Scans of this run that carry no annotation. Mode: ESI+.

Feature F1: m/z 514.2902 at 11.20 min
Ion at 481.7891, int. 9
Ion at 474.5499, int. 9
Ion at 455.3044, int. 12
Ion at 454.2460, int. 13
Ion at 447.0720, int. 10
Ion at 443.2682, int. 25
Ion at 405.9236, int. 17
Ion at 402.0820, int. 15
Ion at 399.7599, int. 15
Ion at 396.8438, int. 30
Ion at 392.0640, int. 18
Ion at 391.1106, int. 34
Ion at 370.8868, int. 17
Ion at 358.8598, int. 42
Ion at 339.1346, int. 21
Ion at 334.2249, int. 18
Ion at 329.8333, int. 9
Ion at 306.8993, int. 18
Ion at 287.1615, int. 42
Ion at 221.1686, int. 8
Ion at 203.0920, int. 10
Ion at 201.1268, int. 52
Ion at 200.1469, int. 12
Ion at 179.1041, int. 65
Ion at 171.0279, int. 16
Ion at 159.0946, int. 16
Ion at 149.0195, int. 8
Ion at 133.0927, int. 30
Ion at 130.8802, int. 9
Ion at 129.1111, int. 9
Ion at 124.0417, int. 36
Ion at 110.1517, int. 12
Ion at 110.0710, int. 100
Ion at 104.0536, int. 22
Ion at 100.0851, int. 9
Ion at 100.0452, int. 48

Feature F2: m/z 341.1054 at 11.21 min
Ion at 244.8737, int. 7
Ion at 243.1410, int. 4
Ion at 224.8978, int. 7
Ion at 222.9128, int. 26
Ion at 220.9201, int. 48
Ion at 216.9255, int. 15
Ion at 214.8773, int. 28
Ion at 213.1552, int. 6
Ion at 212.8927, int. 6
Ion at 206.8985, int. 7
Ion at 205.9951, int. 6
Ion at 202.9070, int. 100
Ion at 194.9127, int. 15
Ion at 193.0690, int. 4
Ion at 192.9026, int. 57
Ion at 184.8840, int. 10
Ion at 174.0170, int. 14
Ion at 166.9138, int. 8
Ion at 140.9470, int. 21
Ion at 137.9246, int. 14
Ion at 136.0709, int. 16
Ion at 127.0405, int. 9
Ion at 118.0834, int. 17

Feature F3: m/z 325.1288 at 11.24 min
Ion at 315.9497, int. 6
Ion at 272.8714, int. 10
Ion at 264.9927, int. 4
Ion at 264.8823, int. 22
Ion at 230.8452, int. 9
Ion at 222.9128, int. 17
Ion at 221.2096, int. 6
Ion at 220.9173, int. 55
Ion at 219.8805, int. 14
Ion at 204.9155, int. 8
Ion at 202.9090, int. 100
Ion at 201.8632, int. 25
Ion at 188.9310, int. 4
Ion at 184.8968, int. 20
Ion at 182.8993, int. 10
Ion at 181.9157, int. 23
Ion at 158.8826, int. 28
Ion at 152.8996, int. 6
Ion at 152.0090, int. 12
Ion at 150.9116, int. 41
Ion at 149.0011, int. 4
Ion at 140.9541, int. 7
Ion at 140.9092, int. 15
Ion at 139.0345, int. 12
Ion at 132.9207, int. 10
Ion at 125.8807, int. 8
Ion at 121.0891, int. 7
Ion at 121.0638, int. 11
Ion at 109.9802, int. 19
Ion at 109.8859, int. 14
Ion at 100.9573, int. 18
Ion at 100.0448, int. 18

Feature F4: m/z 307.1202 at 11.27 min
Ion at 268.8520, int. 7
Ion at 249.1473, int. 7
Ion at 248.8972, int. 14
Ion at 242.7545, int. 7
Ion at 230.0502, int. 17
Ion at 229.0473, int. 32
Ion at 220.9225, int. 34
Ion at 218.8247, int. 30
Ion at 218.0553, int. 27
Ion at 217.0509, int. 100
Ion at 214.8656, int. 22
Ion at 214.0589, int. 55
Ion at 206.9555, int. 6
Ion at 202.9132, int. 62
Ion at 202.0255, int. 33
Ion at 189.0455, int. 25
Ion at 185.9110, int. 31
Ion at 177.0520, int. 14
Ion at 174.0331, int. 10
Ion at 162.0630, int. 18
Ion at 160.9584, int. 22
Ion at 160.0453, int. 11
Ion at 159.0837, int. 17
Ion at 159.0301, int. 6
Ion at 156.9597, int. 16
Ion at 151.0451, int. 12
Ion at 146.0444, int. 7
Ion at 140.9509, int. 30
Ion at 133.0690, int. 36
Ion at 132.9052, int. 19
Ion at 126.8903, int. 6
Ion at 123.9498, int. 34
Ion at 122.9389, int. 14
Ion at 116.9777, int. 55
Ion at 111.9039, int. 18
Ion at 103.9575, int. 18

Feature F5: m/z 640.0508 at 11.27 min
Ion at 602.6643, int. 10
Ion at 537.6945, int. 5
Ion at 527.2117, int. 6
Ion at 512.5059, int. 10
Ion at 508.7461, int. 6
Ion at 396.8064, int. 4
Ion at 358.9222, int. 8
Ion at 330.0720, int. 5
Ion at 232.0894, int. 4
Ion at 220.9629, int. 9
Ion at 207.0902, int. 7
Ion at 199.1711, int. 10
Ion at 185.0895, int. 11
Ion at 137.0305, int. 10
Ion at 136.0606, int. 100
Ion at 110.0765, int. 15

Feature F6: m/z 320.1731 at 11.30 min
Ion at 314.9372, int. 7
Ion at 274.1810, int. 6
Ion at 264.8788, int. 17
Ion at 244.8765, int. 6
Ion at 239.2209, int. 6
Ion at 220.9194, int. 11
Ion at 217.8987, int. 25
Ion at 209.0234, int. 7
Ion at 204.9280, int. 44
Ion at 204.2511, int. 11
Ion at 203.7985, int. 15
Ion at 202.9052, int. 77
Ion at 196.9702, int. 28
Ion at 190.8422, int. 9
Ion at 188.9066, int. 41
Ion at 186.9089, int. 10
Ion at 185.9150, int. 14
Ion at 184.9080, int. 13
Ion at 183.9613, int. 6
Ion at 183.9160, int. 57
Ion at 172.9526, int. 26
Ion at 159.8950, int. 14
Ion at 156.9586, int. 10
Ion at 152.9168, int. 19
Ion at 147.9498, int. 24
Ion at 143.9509, int. 54
Ion at 138.9667, int. 87
Ion at 134.0866, int. 20
Ion at 133.0592, int. 67
Ion at 132.9178, int. 12
Ion at 125.0648, int. 46
Ion at 121.9494, int. 9
Ion at 120.9554, int. 68
Ion at 114.9437, int. 15
Ion at 112.9635, int. 61
Ion at 100.0484, int. 100

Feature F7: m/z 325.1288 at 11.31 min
Ion at 238.8691, int. 5
Ion at 220.9249, int. 22
Ion at 218.9497, int. 9
Ion at 202.9104, int. 100
Ion at 195.8852, int. 18
Ion at 194.9682, int. 10
Ion at 185.1750, int. 8
Ion at 184.8960, int. 7
Ion at 180.8624, int. 7
Ion at 178.9546, int. 4
Ion at 172.8707, int. 5
Ion at 160.9575, int. 17
Ion at 105.0701, int. 9
Ion at 101.0559, int. 12

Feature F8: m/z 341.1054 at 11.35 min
Ion at 251.9639, int. 6
Ion at 246.8792, int. 11
Ion at 238.8811, int. 12
Ion at 226.8965, int. 6
Ion at 220.9185, int. 53
Ion at 219.8909, int. 6
Ion at 215.8858, int. 35
Ion at 210.0625, int. 4
Ion at 208.9292, int. 5
Ion at 204.9099, int. 7
Ion at 202.9099, int. 100
Ion at 198.9398, int. 11
Ion at 198.9117, int. 14
Ion at 192.9180, int. 23
Ion at 190.0875, int. 6
Ion at 184.9662, int. 5
Ion at 184.8941, int. 27
Ion at 181.8628, int. 9
Ion at 180.8835, int. 9
Ion at 162.9003, int. 10
Ion at 150.0542, int. 7
Ion at 140.9568, int. 12
Ion at 134.8708, int. 27
Ion at 130.9555, int. 21
Ion at 107.0856, int. 9
Ion at 106.0702, int. 6

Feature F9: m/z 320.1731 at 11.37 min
Ion at 306.8736, int. 5
Ion at 262.1465, int. 5
Ion at 261.1188, int. 7
Ion at 235.0696, int. 6
Ion at 231.2752, int. 5
Ion at 224.9217, int. 13
Ion at 224.2255, int. 9
Ion at 208.8139, int. 8
Ion at 205.0506, int. 28
Ion at 202.9050, int. 100
Ion at 196.9693, int. 13
Ion at 195.0252, int. 21
Ion at 193.9945, int. 14
Ion at 183.9100, int. 16
Ion at 173.0620, int. 7
Ion at 172.9329, int. 4
Ion at 171.1087, int. 4
Ion at 160.9569, int. 13
Ion at 159.8983, int. 15
Ion at 158.8994, int. 10
Ion at 157.9391, int. 6
Ion at 154.8911, int. 8
Ion at 149.0598, int. 23
Ion at 148.9557, int. 21
Ion at 147.0388, int. 19
Ion at 142.8836, int. 24
Ion at 140.9559, int. 12
Ion at 138.0490, int. 5
Ion at 131.0552, int. 4
Ion at 121.9167, int. 6
Ion at 114.9605, int. 10
Ion at 113.0314, int. 8
Ion at 105.0785, int. 15
Ion at 100.0473, int. 79

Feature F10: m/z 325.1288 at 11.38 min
Ion at 311.7880, int. 5
Ion at 262.8839, int. 11
Ion at 244.8801, int. 10
Ion at 221.0021, int. 4
Ion at 202.9096, int. 100
Ion at 200.9339, int. 10
Ion at 198.9262, int. 5
Ion at 194.9165, int. 4
Ion at 193.0979, int. 9
Ion at 188.9266, int. 10
Ion at 184.8975, int. 52
Ion at 178.9477, int. 10
Ion at 172.8656, int. 4
Ion at 157.1105, int. 10
Ion at 127.8786, int. 7
Ion at 126.8818, int. 10
Ion at 100.0548, int. 9

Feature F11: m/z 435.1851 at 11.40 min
Ion at 419.2359, int. 8
Ion at 364.1211, int. 8
Ion at 350.8932, int. 10
Ion at 331.0792, int. 14
Ion at 330.9357, int. 11
Ion at 312.1635, int. 59
Ion at 311.1559, int. 11
Ion at 305.8190, int. 8
Ion at 304.7921, int. 9
Ion at 302.8428, int. 8
Ion at 300.1142, int. 17
Ion at 298.9336, int. 15
Ion at 296.1301, int. 22
Ion at 285.1402, int. 12
Ion at 284.1227, int. 57
Ion at 283.1242, int. 100
Ion at 282.1111, int. 8
Ion at 279.1058, int. 7
Ion at 268.7872, int. 13
Ion at 265.1186, int. 28
Ion at 258.0630, int. 10
Ion at 255.1033, int. 13
Ion at 254.0793, int. 8
Ion at 253.0815, int. 10
Ion at 243.8786, int. 13
Ion at 240.0959, int. 11
Ion at 239.0572, int. 18
Ion at 225.0776, int. 28
Ion at 220.9246, int. 8
Ion at 175.0195, int. 9
Ion at 163.0119, int. 17
Ion at 156.8897, int. 12
Ion at 150.0591, int. 14
Ion at 119.0808, int. 16
Ion at 110.0708, int. 13
Ion at 108.0417, int. 12

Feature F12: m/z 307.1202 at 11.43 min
Ion at 276.0825, int. 28
Ion at 238.9726, int. 31
Ion at 229.0484, int. 15
Ion at 225.9457, int. 25
Ion at 220.9083, int. 23
Ion at 220.8091, int. 20
Ion at 218.1281, int. 37
Ion at 218.0462, int. 47
Ion at 217.0486, int. 99
Ion at 211.9119, int. 20
Ion at 202.9077, int. 92
Ion at 202.0198, int. 100
Ion at 193.0472, int. 21
Ion at 184.8913, int. 37
Ion at 178.9192, int. 24
Ion at 174.0585, int. 33
Ion at 173.0601, int. 53
Ion at 166.8239, int. 17
Ion at 162.1112, int. 13
Ion at 161.0572, int. 59
Ion at 158.9066, int. 24
Ion at 155.0112, int. 11
Ion at 151.0403, int. 44
Ion at 147.0369, int. 22
Ion at 146.1374, int. 17
Ion at 146.0383, int. 72
Ion at 140.9595, int. 50
Ion at 133.0609, int. 52
Ion at 130.0355, int. 43
Ion at 128.0655, int. 21
Ion at 120.0712, int. 26
Ion at 118.0401, int. 17
Ion at 112.9663, int. 24
Ion at 104.0262, int. 29
Ion at 101.0618, int. 22
Ion at 101.0037, int. 44

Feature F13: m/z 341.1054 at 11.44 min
Ion at 332.0127, int. 11
Ion at 284.1191, int. 10
Ion at 280.8854, int. 6
Ion at 246.9133, int. 8
Ion at 244.8817, int. 7
Ion at 220.9191, int. 8
Ion at 202.9097, int. 100
Ion at 198.9550, int. 5
Ion at 196.8672, int. 10
Ion at 184.9040, int. 8
Ion at 182.9014, int. 10
Ion at 181.0789, int. 12
Ion at 162.8993, int. 23
Ion at 155.8762, int. 7
Ion at 149.0609, int. 4
Ion at 149.0242, int. 12
Ion at 130.9537, int. 5

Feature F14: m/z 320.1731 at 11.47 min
Ion at 303.7728, int. 6
Ion at 257.9225, int. 6
Ion at 241.0864, int. 8
Ion at 229.0457, int. 7
Ion at 222.8578, int. 7
Ion at 220.9256, int. 52
Ion at 218.0705, int. 21
Ion at 218.0307, int. 16
Ion at 217.8978, int. 27
Ion at 205.1378, int. 8
Ion at 205.0530, int. 19
Ion at 203.9341, int. 11
Ion at 202.9083, int. 100
Ion at 186.9144, int. 54
Ion at 184.9116, int. 32
Ion at 182.9111, int. 15
Ion at 180.9115, int. 19
Ion at 171.0691, int. 14
Ion at 162.9873, int. 15
Ion at 162.9564, int. 30
Ion at 160.9717, int. 53
Ion at 159.0249, int. 34
Ion at 158.9092, int. 16
Ion at 156.0065, int. 11
Ion at 153.0445, int. 14
Ion at 142.9457, int. 28
Ion at 136.9169, int. 9
Ion at 135.9759, int. 51
Ion at 131.0438, int. 16
Ion at 130.9890, int. 22
Ion at 128.9450, int. 7
Ion at 124.9868, int. 12
Ion at 124.9509, int. 62
Ion at 118.9184, int. 34
Ion at 108.9608, int. 50
Ion at 100.0462, int. 74

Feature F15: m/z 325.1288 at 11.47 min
Ion at 262.8985, int. 10
Ion at 220.9194, int. 33
Ion at 207.0836, int. 11
Ion at 206.8211, int. 17
Ion at 202.9097, int. 100
Ion at 186.9117, int. 8
Ion at 184.8962, int. 11
Ion at 182.9111, int. 15
Ion at 159.0247, int. 9
Ion at 156.8915, int. 36
Ion at 150.9137, int. 4
Ion at 146.9219, int. 5
Ion at 144.0948, int. 7
Ion at 140.9841, int. 4
Ion at 139.0678, int. 10
Ion at 134.9575, int. 15
Ion at 118.0882, int. 8
Ion at 108.9588, int. 11
Ion at 108.0410, int. 20
Ion at 106.9554, int. 4

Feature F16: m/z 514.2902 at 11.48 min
Ion at 505.2556, int. 7
Ion at 470.1187, int. 8
Ion at 399.3764, int. 12
Ion at 394.8926, int. 31
Ion at 393.9530, int. 44
Ion at 384.9745, int. 20
Ion at 375.1376, int. 7
Ion at 360.9928, int. 10
Ion at 356.9073, int. 11
Ion at 355.9319, int. 18
Ion at 339.8169, int. 13
Ion at 336.3273, int. 19
Ion at 332.9769, int. 14
Ion at 325.1269, int. 7
Ion at 324.8069, int. 7
Ion at 320.9061, int. 29
Ion at 316.2806, int. 6
Ion at 312.8401, int. 75
Ion at 305.8215, int. 7
Ion at 305.0490, int. 23
Ion at 291.8294, int. 8
Ion at 242.0540, int. 7
Ion at 218.8585, int. 37
Ion at 190.7837, int. 11
Ion at 173.1151, int. 10
Ion at 173.0508, int. 44
Ion at 163.9087, int. 8
Ion at 155.9949, int. 11
Ion at 137.0631, int. 13
Ion at 136.0740, int. 12
Ion at 123.0421, int. 100
Ion at 100.0499, int. 49
Ion at 100.0203, int. 30

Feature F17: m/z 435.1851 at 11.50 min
Ion at 331.0880, int. 10
Ion at 313.1597, int. 6
Ion at 312.1590, int. 12
Ion at 311.1534, int. 15
Ion at 299.1163, int. 18
Ion at 285.1323, int. 8
Ion at 284.1297, int. 26
Ion at 283.1217, int. 100
Ion at 282.1101, int. 4
Ion at 281.1171, int. 5
Ion at 267.1278, int. 4
Ion at 256.1183, int. 5
Ion at 255.1195, int. 10
Ion at 254.0801, int. 19
Ion at 253.0750, int. 8
Ion at 241.0787, int. 6
Ion at 239.0977, int. 5
Ion at 225.0813, int. 4

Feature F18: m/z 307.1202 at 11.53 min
Ion at 244.8784, int. 40
Ion at 243.0770, int. 51
Ion at 242.0512, int. 25
Ion at 231.9157, int. 13
Ion at 231.0146, int. 31
Ion at 229.0519, int. 47
Ion at 218.0544, int. 10
Ion at 217.0444, int. 100
Ion at 215.0336, int. 13
Ion at 214.0542, int. 34
Ion at 202.9113, int. 39
Ion at 202.0220, int. 51
Ion at 191.0763, int. 29
Ion at 190.0620, int. 30
Ion at 189.0489, int. 48
Ion at 185.0591, int. 13
Ion at 184.8952, int. 24
Ion at 182.1069, int. 54
Ion at 175.8755, int. 17
Ion at 174.0323, int. 24
Ion at 163.0598, int. 27
Ion at 162.9131, int. 21
Ion at 161.0638, int. 40
Ion at 160.9577, int. 12
Ion at 158.9296, int. 46
Ion at 157.1043, int. 13
Ion at 150.9594, int. 25
Ion at 147.0354, int. 16
Ion at 144.9225, int. 22
Ion at 142.0442, int. 29
Ion at 140.9565, int. 31
Ion at 130.9518, int. 28
Ion at 128.9474, int. 14
Ion at 122.9524, int. 16
Ion at 116.9763, int. 32
Ion at 115.0627, int. 15

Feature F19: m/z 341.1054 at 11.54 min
Ion at 332.3879, int. 6
Ion at 323.0208, int. 4
Ion at 311.2840, int. 20
Ion at 264.8866, int. 17
Ion at 248.9884, int. 4
Ion at 246.8731, int. 20
Ion at 243.8884, int. 22
Ion at 242.8777, int. 6
Ion at 233.1076, int. 6
Ion at 218.9418, int. 5
Ion at 217.0174, int. 6
Ion at 204.9042, int. 15
Ion at 202.9958, int. 36
Ion at 202.9097, int. 100
Ion at 200.9075, int. 18
Ion at 198.9333, int. 15
Ion at 196.8786, int. 10
Ion at 183.0346, int. 21
Ion at 164.0538, int. 7
Ion at 161.8942, int. 30
Ion at 147.0776, int. 18
Ion at 143.0652, int. 23
Ion at 130.9505, int. 25
Ion at 119.0288, int. 10
Ion at 112.1137, int. 18
Ion at 111.0837, int. 18
Ion at 111.0398, int. 32

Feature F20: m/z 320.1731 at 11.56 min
Ion at 244.8797, int. 27
Ion at 220.9176, int. 31
Ion at 214.8625, int. 15
Ion at 207.9520, int. 12
Ion at 203.2377, int. 11
Ion at 202.9832, int. 8
Ion at 202.9096, int. 100
Ion at 202.0309, int. 36
Ion at 196.9670, int. 7
Ion at 192.9366, int. 10
Ion at 186.9065, int. 10
Ion at 185.9012, int. 20
Ion at 184.9022, int. 33
Ion at 182.9141, int. 36
Ion at 171.0696, int. 21
Ion at 167.2057, int. 7
Ion at 162.9054, int. 19
Ion at 161.1416, int. 6
Ion at 161.0630, int. 42
Ion at 160.1158, int. 21
Ion at 159.8903, int. 16
Ion at 159.0394, int. 13
Ion at 146.9669, int. 16
Ion at 144.8930, int. 33
Ion at 140.9524, int. 22
Ion at 130.8773, int. 20
Ion at 128.0588, int. 19
Ion at 125.1297, int. 7
Ion at 125.0654, int. 11
Ion at 121.0602, int. 7
Ion at 114.9612, int. 31
Ion at 114.8756, int. 22
Ion at 103.9545, int. 29
Ion at 101.0776, int. 18
Ion at 100.9921, int. 41
Ion at 100.0448, int. 26

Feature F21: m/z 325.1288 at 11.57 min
Ion at 312.1498, int. 10
Ion at 293.0918, int. 17
Ion at 284.1235, int. 9
Ion at 273.9013, int. 8
Ion at 262.8864, int. 8
Ion at 245.8531, int. 6
Ion at 244.8745, int. 15
Ion at 225.0002, int. 9
Ion at 220.9205, int. 31
Ion at 208.9155, int. 12
Ion at 204.9511, int. 11
Ion at 203.9717, int. 4
Ion at 202.9097, int. 100
Ion at 184.8948, int. 5
Ion at 180.9420, int. 7
Ion at 178.8721, int. 15
Ion at 174.0146, int. 4
Ion at 170.9678, int. 20
Ion at 168.9001, int. 17
Ion at 160.9039, int. 6
Ion at 158.9470, int. 7
Ion at 154.9700, int. 8
Ion at 154.0073, int. 10
Ion at 150.0500, int. 25
Ion at 148.9980, int. 25
Ion at 147.9241, int. 30
Ion at 147.8842, int. 17
Ion at 140.9566, int. 4
Ion at 140.9099, int. 19
Ion at 127.8788, int. 4
Ion at 122.9431, int. 8
Ion at 120.9520, int. 7
Ion at 120.9213, int. 14
Ion at 118.9213, int. 18
Ion at 114.9953, int. 30
Ion at 112.9673, int. 4

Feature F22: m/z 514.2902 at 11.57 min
Ion at 481.1454, int. 33
Ion at 480.8129, int. 34
Ion at 476.4082, int. 7
Ion at 434.7786, int. 11
Ion at 411.2277, int. 21
Ion at 410.8389, int. 21
Ion at 401.3063, int. 10
Ion at 387.8065, int. 43
Ion at 386.1810, int. 10
Ion at 381.1031, int. 7
Ion at 380.7738, int. 44
Ion at 378.1761, int. 8
Ion at 307.8609, int. 11
Ion at 298.8479, int. 13
Ion at 282.8616, int. 37
Ion at 261.1558, int. 29
Ion at 261.0114, int. 7
Ion at 254.9747, int. 40
Ion at 249.0552, int. 23
Ion at 235.9024, int. 17
Ion at 213.9417, int. 6
Ion at 213.8939, int. 16
Ion at 187.1000, int. 17
Ion at 185.0128, int. 7
Ion at 142.1214, int. 100
Ion at 133.0307, int. 8
Ion at 125.1457, int. 9
Ion at 125.0767, int. 48
Ion at 123.0806, int. 41
Ion at 116.1282, int. 7
Ion at 112.0849, int. 41

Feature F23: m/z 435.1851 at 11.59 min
Ion at 331.0839, int. 5
Ion at 312.1582, int. 10
Ion at 311.1517, int. 9
Ion at 299.1120, int. 14
Ion at 285.1333, int. 8
Ion at 284.1259, int. 28
Ion at 283.1212, int. 100
Ion at 282.1111, int. 6
Ion at 255.1242, int. 14
Ion at 254.0813, int. 23
Ion at 253.0743, int. 5
Ion at 213.0762, int. 4
Ion at 166.0990, int. 8

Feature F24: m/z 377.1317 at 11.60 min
Ion at 316.0586, int. 14
Ion at 313.1624, int. 21
Ion at 312.1567, int. 12
Ion at 299.1003, int. 12
Ion at 288.8958, int. 11
Ion at 285.1335, int. 43
Ion at 284.1292, int. 100
Ion at 283.1181, int. 63
Ion at 281.8871, int. 12
Ion at 274.8811, int. 16
Ion at 270.1075, int. 11
Ion at 268.0867, int. 25
Ion at 264.1043, int. 20
Ion at 256.1003, int. 21
Ion at 255.1224, int. 46
Ion at 255.0835, int. 45
Ion at 241.1141, int. 14
Ion at 239.1280, int. 14
Ion at 238.0808, int. 25
Ion at 231.1184, int. 27
Ion at 227.0891, int. 21
Ion at 209.8251, int. 12
Ion at 204.9119, int. 16
Ion at 202.9035, int. 38
Ion at 200.9237, int. 18
Ion at 198.9057, int. 23
Ion at 197.8496, int. 17
Ion at 196.0181, int. 15
Ion at 188.0567, int. 14
Ion at 184.9431, int. 13
Ion at 184.0792, int. 21
Ion at 167.1004, int. 20
Ion at 149.0547, int. 22
Ion at 148.9122, int. 24
Ion at 136.0521, int. 12
Ion at 135.0661, int. 15

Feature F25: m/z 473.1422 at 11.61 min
Ion at 468.9776, int. 8
Ion at 444.8248, int. 9
Ion at 441.2118, int. 7
Ion at 413.7457, int. 7
Ion at 402.1266, int. 6
Ion at 402.0778, int. 9
Ion at 392.1303, int. 20
Ion at 382.9022, int. 25
Ion at 370.1365, int. 33
Ion at 366.2656, int. 6
Ion at 362.8352, int. 8
Ion at 361.3633, int. 8
Ion at 351.1946, int. 12
Ion at 339.0800, int. 71
Ion at 338.0631, int. 33
Ion at 330.9773, int. 8
Ion at 327.1787, int. 42
Ion at 325.1166, int. 6
Ion at 324.8766, int. 100
Ion at 323.8631, int. 24
Ion at 320.8987, int. 19
Ion at 310.8876, int. 11
Ion at 300.8727, int. 13
Ion at 290.9021, int. 11
Ion at 283.2989, int. 14
Ion at 283.1055, int. 74
Ion at 282.8754, int. 25
Ion at 267.9893, int. 8
Ion at 267.2217, int. 6
Ion at 255.1246, int. 56
Ion at 213.1527, int. 7
Ion at 197.1192, int. 8
Ion at 182.9594, int. 38
Ion at 172.9368, int. 48
Ion at 147.8692, int. 6
Ion at 136.0642, int. 38

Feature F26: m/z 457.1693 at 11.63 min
Ion at 392.1349, int. 69
Ion at 383.2199, int. 7
Ion at 383.1457, int. 23
Ion at 370.8734, int. 8
Ion at 362.8224, int. 17
Ion at 354.8083, int. 53
Ion at 354.0131, int. 7
Ion at 345.0677, int. 11
Ion at 338.9036, int. 14
Ion at 326.9756, int. 8
Ion at 320.9370, int. 39
Ion at 320.8864, int. 12
Ion at 318.8671, int. 23
Ion at 303.9236, int. 11
Ion at 303.8719, int. 21
Ion at 288.1667, int. 41
Ion at 287.2864, int. 9
Ion at 283.1198, int. 9
Ion at 280.1448, int. 7
Ion at 275.9706, int. 7
Ion at 274.1799, int. 7
Ion at 274.1354, int. 12
Ion at 273.2493, int. 9
Ion at 273.2199, int. 11
Ion at 262.8336, int. 100
Ion at 255.1153, int. 48
Ion at 253.1450, int. 16
Ion at 241.8342, int. 33
Ion at 195.1673, int. 12
Ion at 195.1198, int. 46
Ion at 149.0973, int. 42
Ion at 146.0160, int. 7
Ion at 108.0379, int. 17

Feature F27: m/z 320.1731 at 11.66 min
Ion at 309.7388, int. 14
Ion at 297.2617, int. 5
Ion at 290.3091, int. 10
Ion at 260.8471, int. 6
Ion at 237.9852, int. 14
Ion at 228.2748, int. 5
Ion at 220.9173, int. 60
Ion at 203.0244, int. 27
Ion at 202.9147, int. 100
Ion at 200.9138, int. 26
Ion at 198.9218, int. 5
Ion at 178.9135, int. 12
Ion at 177.9616, int. 9
Ion at 177.0535, int. 14
Ion at 176.0514, int. 33
Ion at 160.9202, int. 24
Ion at 159.9078, int. 5
Ion at 146.0342, int. 11
Ion at 144.9120, int. 65
Ion at 140.1740, int. 6
Ion at 128.9420, int. 26
Ion at 125.0578, int. 21
Ion at 124.9472, int. 7
Ion at 121.9608, int. 20
Ion at 120.8912, int. 30
Ion at 115.0545, int. 6
Ion at 109.0250, int. 11
Ion at 108.8975, int. 6
Ion at 101.0584, int. 5
Ion at 100.9315, int. 7
Ion at 100.0482, int. 19

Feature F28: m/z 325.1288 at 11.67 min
Ion at 300.8114, int. 20
Ion at 267.1364, int. 6
Ion at 267.0911, int. 13
Ion at 262.8810, int. 6
Ion at 255.0590, int. 11
Ion at 246.8726, int. 27
Ion at 244.8699, int. 12
Ion at 220.9187, int. 26
Ion at 202.9119, int. 100
Ion at 196.9662, int. 10
Ion at 192.9487, int. 17
Ion at 186.9021, int. 12
Ion at 184.8886, int. 21
Ion at 183.0374, int. 8
Ion at 180.9392, int. 19
Ion at 171.8702, int. 12
Ion at 142.9431, int. 37
Ion at 138.9163, int. 17
Ion at 134.8899, int. 10
Ion at 130.9958, int. 10
Ion at 105.0744, int. 11

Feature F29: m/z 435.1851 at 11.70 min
Ion at 331.0871, int. 4
Ion at 312.1575, int. 7
Ion at 311.1538, int. 9
Ion at 299.1174, int. 13
Ion at 285.1315, int. 7
Ion at 284.1270, int. 22
Ion at 283.1214, int. 100
Ion at 282.1131, int. 7
Ion at 269.1378, int. 5
Ion at 256.1095, int. 4
Ion at 255.1217, int. 16
Ion at 254.0802, int. 16
Ion at 166.0980, int. 4

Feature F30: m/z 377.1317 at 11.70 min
Ion at 332.0817, int. 5
Ion at 331.0855, int. 7
Ion at 320.0530, int. 6
Ion at 316.0592, int. 7
Ion at 313.0884, int. 6
Ion at 312.1644, int. 37
Ion at 288.0190, int. 7
Ion at 285.1282, int. 23
Ion at 284.1262, int. 100
Ion at 283.1240, int. 12
Ion at 269.1097, int. 18
Ion at 268.1007, int. 9
Ion at 262.8845, int. 5
Ion at 256.0978, int. 16
Ion at 255.1069, int. 19
Ion at 241.0726, int. 7
Ion at 240.9016, int. 5
Ion at 228.1030, int. 9
Ion at 227.0907, int. 7
Ion at 226.0827, int. 6
Ion at 214.0854, int. 9
Ion at 213.0768, int. 13
Ion at 200.1166, int. 9
Ion at 198.0690, int. 10
Ion at 196.9377, int. 7
Ion at 194.1316, int. 7
Ion at 186.9028, int. 9
Ion at 185.0950, int. 7
Ion at 176.0744, int. 8
Ion at 169.0446, int. 6
Ion at 166.9764, int. 7
Ion at 166.0934, int. 7
Ion at 164.0819, int. 10
Ion at 154.9654, int. 9
Ion at 136.0484, int. 12
Ion at 133.0338, int. 5

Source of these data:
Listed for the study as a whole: Human, Rat, Mouse, Monkey
Instrument: 6530 QTOF/MS
Time: 4 h
Material: liver microsomes
Project: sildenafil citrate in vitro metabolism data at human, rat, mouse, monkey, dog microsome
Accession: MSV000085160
